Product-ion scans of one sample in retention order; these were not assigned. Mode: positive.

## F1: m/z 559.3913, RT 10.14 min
|m/z|abundance|
|:---|:---|
|109.0974|36|
|137.1312|24|
|183.0685|35|
|247.2160|21|
|296.1900|20|
|310.3180|30|
|319.1016|32|
|345.0802|33|
|457.2856|79|
|469.3159|41|
|474.2534|25|
|479.3278|55|
|493.7958|36|
|498.3340|19|
|513.3651|29|
|515.3201|100|
|531.7361|21|
|540.3017|19|
|555.7118|26|
|556.3337|19|
|556.3762|73|
|556.5626|29|
|557.2797|24|
|557.3996|36|
|557.4384|31|

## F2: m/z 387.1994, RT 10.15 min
|m/z|abundance|
|:---|:---|
|190.0880|5|
|283.1515|6|
|284.1565|6|
|321.1360|6|
|341.1956|12|
|342.2072|4|
|385.0818|5|
|385.2612|31|
|387.1999|100|

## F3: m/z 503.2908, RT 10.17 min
|m/z|abundance|
|:---|:---|
|98.9838|6|
|168.0731|7|
|242.2901|8|
|399.2503|5|
|437.1902|5|
|442.4718|9|
|457.2783|17|
|497.8461|5|
|498.5181|4|
|501.3457|4|
|501.3873|15|
|503.2880|100|

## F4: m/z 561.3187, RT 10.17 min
|m/z|abundance|
|:---|:---|
|84.0441|7|
|124.0901|5|
|125.0831|5|
|226.9457|5|
|282.2791|10|
|371.1630|4|
|437.3360|6|
|445.2493|7|
|457.2786|5|
|467.7786|6|
|469.3065|5|
|497.9816|6|
|513.3301|4|
|515.3203|16|
|541.3532|5|
|547.3438|4|
|558.4163|7|
|559.3823|100|
|559.5125|17|

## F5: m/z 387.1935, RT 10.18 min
|m/z|abundance|
|:---|:---|
|125.0163|8|
|133.0812|6|
|168.0710|7|
|219.0750|8|
|241.1076|6|
|250.2661|5|
|283.1435|5|
|341.1919|21|
|343.2003|11|
|345.9165|9|
|371.2360|9|
|385.1027|5|
|385.2517|41|
|385.2928|15|
|387.1983|100|

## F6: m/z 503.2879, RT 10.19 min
|m/z|abundance|
|:---|:---|
|117.0882|5|
|168.0709|4|
|242.1111|5|
|242.2699|4|
|263.1110|3|
|263.2522|8|
|275.1163|7|
|360.9832|11|
|392.0961|3|
|399.2320|5|
|400.2436|5|
|418.9867|6|
|445.1807|4|
|457.2679|13|
|458.2601|6|
|487.4087|7|
|499.8739|3|
|500.4369|6|
|501.2972|12|
|501.3336|14|
|503.2860|100|

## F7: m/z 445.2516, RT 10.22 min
|m/z|abundance|
|:---|:---|
|133.0903|8|
|175.0964|8|
|225.0466|6|
|299.0578|6|
|357.1780|5|
|367.3438|5|
|399.2406|8|
|442.3866|6|
|443.2995|22|
|443.3422|14|
|445.2452|100|

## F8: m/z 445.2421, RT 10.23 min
|m/z|abundance|
|:---|:---|
|197.1130|5|
|243.1225|5|
|256.2597|5|
|283.2655|6|
|299.1135|6|
|305.1790|5|
|309.2021|4|
|311.2503|5|
|341.1914|4|
|353.2142|3|
|353.6805|6|
|355.1932|3|
|359.0080|4|
|375.2485|4|
|399.2450|13|
|400.2507|6|
|443.2967|27|
|443.3388|13|
|443.4509|4|
|445.2395|100|

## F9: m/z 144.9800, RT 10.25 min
|m/z|abundance|
|:---|:---|
|121.9653|100|
|123.9623|3|
|131.9608|12|
|144.9809|33|

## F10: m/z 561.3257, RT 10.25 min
|m/z|abundance|
|:---|:---|
|169.1246|3|
|171.9374|3|
|183.0605|3|
|281.2973|4|
|282.2801|5|
|310.3161|6|
|325.3261|4|
|336.2212|2|
|350.9571|3|
|454.3434|2|
|513.3932|2|
|514.3786|3|
|515.3190|13|
|516.3216|7|
|558.4469|2|
|558.6361|5|
|558.9421|2|
|559.3802|60|
|559.4666|2|
|559.5242|20|
|561.3207|100|

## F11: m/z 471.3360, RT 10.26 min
|m/z|abundance|
|:---|:---|
|84.0456|4|
|85.0914|7|
|87.9821|6|
|109.0620|4|
|151.1143|6|
|171.1349|5|
|200.9986|6|
|203.1741|4|
|230.0832|6|
|469.1985|6|
|469.3152|8|
|471.3294|100|

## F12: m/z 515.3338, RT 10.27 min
|m/z|abundance|
|:---|:---|
|117.0854|63|
|198.0172|57|
|205.0149|65|
|227.1244|85|
|239.2354|65|
|312.3116|100|
|331.0341|55|
|373.1457|45|
|469.2946|53|
|469.3258|80|
|496.3847|55|
|512.5267|60|
|513.4924|43|

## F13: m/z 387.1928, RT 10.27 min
|m/z|abundance|
|:---|:---|
|107.0831|19|
|109.0660|24|
|141.9943|16|
|234.9264|18|
|242.1572|14|
|304.0865|25|
|309.0723|11|
|309.1280|12|
|317.2045|14|
|324.9572|15|
|329.1475|13|
|341.1848|44|
|385.2571|100|
|385.3120|33|

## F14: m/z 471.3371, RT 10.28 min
|m/z|abundance|
|:---|:---|
|95.0880|5|
|132.9939|11|
|147.1128|4|
|188.0453|5|
|283.1561|4|
|288.8113|6|
|309.2818|4|
|359.8531|7|
|397.2788|4|
|413.2246|4|
|453.0172|4|
|468.3521|5|
|469.2022|5|
|469.3092|4|
|469.4260|7|
|471.3304|100|

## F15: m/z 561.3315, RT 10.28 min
|m/z|abundance|
|:---|:---|
|80.9472|4|
|103.0739|5|
|124.0883|6|
|127.1094|3|
|258.1118|3|
|269.9614|3|
|282.2854|5|
|282.9077|4|
|284.1665|3|
|310.3194|4|
|348.2434|3|
|348.3974|4|
|411.2699|3|
|449.9843|4|
|457.2888|4|
|458.2770|5|
|469.3265|5|
|496.7704|3|
|505.2535|3|
|507.8414|7|
|513.2766|4|
|514.9180|4|
|515.3085|7|
|533.3357|5|
|548.5262|5|
|558.4150|3|
|558.4960|3|
|559.1911|3|
|559.3826|98|
|559.5143|45|
|559.5873|3|
|561.3250|100|

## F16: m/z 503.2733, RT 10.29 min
|m/z|abundance|
|:---|:---|
|239.1189|39|
|243.1155|30|
|299.1451|32|
|426.3428|42|
|437.1854|24|
|457.2915|38|
|458.2716|56|
|465.0037|55|
|487.0073|35|
|500.3354|29|
|501.1955|32|
|501.3433|100|
|501.5006|27|

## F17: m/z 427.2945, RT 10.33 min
|m/z|abundance|
|:---|:---|
|111.0771|35|
|167.0691|47|
|289.9062|37|
|307.1546|44|
|311.2942|32|
|388.9312|100|
|425.3434|47|
|425.4628|28|

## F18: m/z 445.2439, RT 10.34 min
|m/z|abundance|
|:---|:---|
|135.0908|5|
|147.1139|5|
|151.0740|5|
|203.0263|5|
|283.1527|4|
|299.1517|4|
|341.1972|3|
|343.8773|4|
|399.2453|19|
|424.7871|5|
|443.2853|10|
|443.3106|15|
|445.2404|100|

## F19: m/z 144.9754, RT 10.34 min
|m/z|abundance|
|:---|:---|
|117.9753|3|
|121.9660|100|
|122.9717|3|
|123.8797|3|
|131.9609|12|

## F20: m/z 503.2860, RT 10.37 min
|m/z|abundance|
|:---|:---|
|179.0189|7|
|190.9049|6|
|249.0887|4|
|281.0640|7|
|315.1405|6|
|336.9935|12|
|370.9999|7|
|399.2231|9|
|400.2369|7|
|429.3228|5|
|433.0102|5|
|437.1767|6|
|443.2971|7|
|445.2184|5|
|457.2767|35|
|458.2940|8|
|475.2698|4|
|501.2995|11|
|501.3438|10|
|503.2809|100|

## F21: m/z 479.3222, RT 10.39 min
|m/z|abundance|
|:---|:---|
|98.9207|8|
|98.9829|32|
|101.0569|9|
|140.9782|10|
|226.9516|5|
|233.0769|10|
|268.1626|8|
|311.1372|17|
|397.3020|8|
|413.2232|9|
|435.3586|10|
|461.2663|7|
|476.4766|9|
|477.8185|8|
|479.3209|100|

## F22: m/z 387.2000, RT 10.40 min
|m/z|abundance|
|:---|:---|
|111.0812|6|
|183.0564|5|
|198.9830|11|
|222.9459|5|
|229.0268|7|
|289.1022|3|
|315.2287|5|
|319.0737|4|
|323.9533|5|
|329.1725|6|
|339.0889|6|
|341.1866|9|
|342.1689|6|
|343.2532|6|
|385.1367|5|
|385.2393|10|
|387.1971|100|

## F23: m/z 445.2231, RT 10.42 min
|m/z|abundance|
|:---|:---|
|177.1175|13|
|189.1613|12|
|206.8777|16|
|214.1242|19|
|342.8732|20|
|399.2070|19|
|399.2367|72|
|417.2488|14|
|443.3037|100|
|443.7206|28|

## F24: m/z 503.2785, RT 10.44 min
|m/z|abundance|
|:---|:---|
|87.0447|5|
|239.2606|3|
|290.9812|7|
|291.2177|6|
|337.0029|8|
|362.8189|5|
|395.7240|3|
|398.7859|4|
|399.2342|7|
|411.2754|6|
|416.9924|5|
|457.2765|10|
|458.2244|4|
|458.2818|8|
|461.0844|4|
|500.3766|6|
|501.2998|6|
|501.3314|11|
|501.4141|7|
|503.2806|100|

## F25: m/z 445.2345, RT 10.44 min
|m/z|abundance|
|:---|:---|
|161.1283|5|
|205.1163|5|
|283.1508|8|
|341.1919|8|
|399.2368|12|
|404.9675|7|
|434.0327|5|
|443.2572|5|
|443.3011|40|
|443.3304|19|
|445.2392|100|

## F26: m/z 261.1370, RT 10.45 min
|m/z|abundance|
|:---|:---|
|151.0769|5|
|259.2779|4|
|261.1334|100|

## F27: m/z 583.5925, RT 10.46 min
|m/z|abundance|
|:---|:---|
|205.1210|8|
|269.1644|9|
|281.2889|7|
|282.2788|100|
|283.2827|15|
|299.3102|49|
|319.1343|7|
|327.3358|7|
|371.2266|6|
|415.9571|6|
|486.7715|7|
|489.8875|7|
|525.3588|7|
|537.3947|5|
|537.5343|52|
|538.5413|18|
|538.6609|5|
|539.5422|8|
|581.2712|25|

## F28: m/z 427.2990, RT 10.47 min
|m/z|abundance|
|:---|:---|
|90.9808|9|
|163.1451|6|
|177.1073|5|
|207.0871|5|
|208.9133|5|
|427.3016|100|

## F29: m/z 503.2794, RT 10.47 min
|m/z|abundance|
|:---|:---|
|229.1922|4|
|240.9742|3|
|281.2123|3|
|327.2451|3|
|340.2119|5|
|359.1929|3|
|390.3216|4|
|403.1407|4|
|437.1982|6|
|447.2767|3|
|457.2757|7|
|458.2867|4|
|475.2814|7|
|500.3889|4|
|501.3631|11|
|503.2834|100|

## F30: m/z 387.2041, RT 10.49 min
|m/z|abundance|
|:---|:---|
|139.0330|13|
|188.9883|17|
|213.2004|24|
|221.1415|24|
|253.1102|13|
|268.1853|20|
|283.1490|19|
|303.1547|16|
|330.3073|15|
|341.2026|17|
|342.1989|33|
|385.2570|100|
|385.2968|39|

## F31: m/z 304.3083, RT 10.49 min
|m/z|abundance|
|:---|:---|
|80.0492|100|
|261.1796|23|
|302.2368|25|
|302.2984|34|

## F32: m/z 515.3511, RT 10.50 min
|m/z|abundance|
|:---|:---|
|133.0898|4|
|157.1168|4|
|159.0983|6|
|171.1347|5|
|173.8717|5|
|190.8655|5|
|247.8093|4|
|263.2483|6|
|301.6882|5|
|401.0005|7|
|445.1746|7|
|447.2573|4|
|449.2879|4|
|457.3451|8|
|469.2175|8|
|469.3142|4|
|471.2870|6|
|497.1722|8|
|512.4039|6|
|512.5056|11|
|513.4313|6|
|513.5094|9|
|515.3573|100|

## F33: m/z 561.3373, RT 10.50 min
|m/z|abundance|
|:---|:---|
|96.9707|2|
|111.0776|1|
|120.0690|1|
|170.0121|1|
|191.2416|1|
|281.2986|1|
|285.1445|1|
|401.2547|1|
|469.3110|1|
|479.3250|1|
|515.3226|2|
|518.1310|1|
|521.3892|1|
|532.4620|1|
|551.1960|1|
|558.3871|1|
|559.3184|4|
|559.3787|14|
|559.5176|100|

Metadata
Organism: Homo sapiens
Mass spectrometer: maXis impact HD
Study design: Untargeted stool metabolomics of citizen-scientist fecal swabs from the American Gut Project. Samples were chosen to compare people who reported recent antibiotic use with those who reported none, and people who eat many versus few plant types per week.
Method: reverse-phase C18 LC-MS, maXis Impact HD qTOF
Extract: 90% ethanol-water
Material: stool (fecal swab)
Project: American Gut Phase 1 - Metabolomics
